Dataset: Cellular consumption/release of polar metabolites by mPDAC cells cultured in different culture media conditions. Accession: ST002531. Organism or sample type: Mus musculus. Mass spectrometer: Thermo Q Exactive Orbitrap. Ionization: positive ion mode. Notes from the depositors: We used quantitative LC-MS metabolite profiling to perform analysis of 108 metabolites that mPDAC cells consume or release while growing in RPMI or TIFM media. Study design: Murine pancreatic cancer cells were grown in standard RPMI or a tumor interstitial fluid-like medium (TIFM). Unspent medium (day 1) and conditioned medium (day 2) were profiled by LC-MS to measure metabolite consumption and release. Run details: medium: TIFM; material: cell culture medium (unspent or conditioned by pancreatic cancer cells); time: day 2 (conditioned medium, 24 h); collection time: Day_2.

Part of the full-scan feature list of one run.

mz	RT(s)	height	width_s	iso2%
506.435	367	1.4e5	15	-
115.948	367	1.4e5	14	-
261.303	367	1.3e5	5	-
227.562	367	1.3e5	15	-
119.962	367	1.2e5	9	-
98.794	367	1.1e5	14	-
132.083	368	4.6e5	7	-
202.100	368	3.4e5	13	-
523.455	368	1.7e5	14	-
129.066	368	1.6e5	15	-
228.124	368	1.5e5	16	-
647.459	368	1.5e5	14	-
262.144	368	1.4e5	16	-
115.070	369	2.3e5	9	-
224.278	369	1.7e5	8	-
213.094	369	1.6e5	12	-
264.160	369	1.1e5	11	-
343.190	371	8.0e5	13	-
469.437	371	5.4e5	14	-
192.066	371	4.2e5	14	-
193.134	371	3.2e5	23	-
424.020	371	2.7e5	9	-
214.100	371	1.9e5	19	-
146.060	371	1.2e5	13	-
178.123	372	2.8e5	21	-
218.123	372	2.3e5	15	-
75.032	372	2.1e5	14	-
104.107	372	2.1e5	7	-
425.302	372	1.8e5	14	-
188.456	372	1.7e5	8	-
256.781	372	1.5e5	11	-
164.092	372	1.5e5	15	-
130.087	372	1.5e5	8	-
514.313	372	1.3e5	11	-
74.237	372	1.3e5	13	-
119.072	372	1.2e5	16	-
132.081	373	6.4e5	8	-
132.124	373	5.0e5	12	-
280.166	373	3.2e5	25	-
211.130	373	1.4e5	8	-
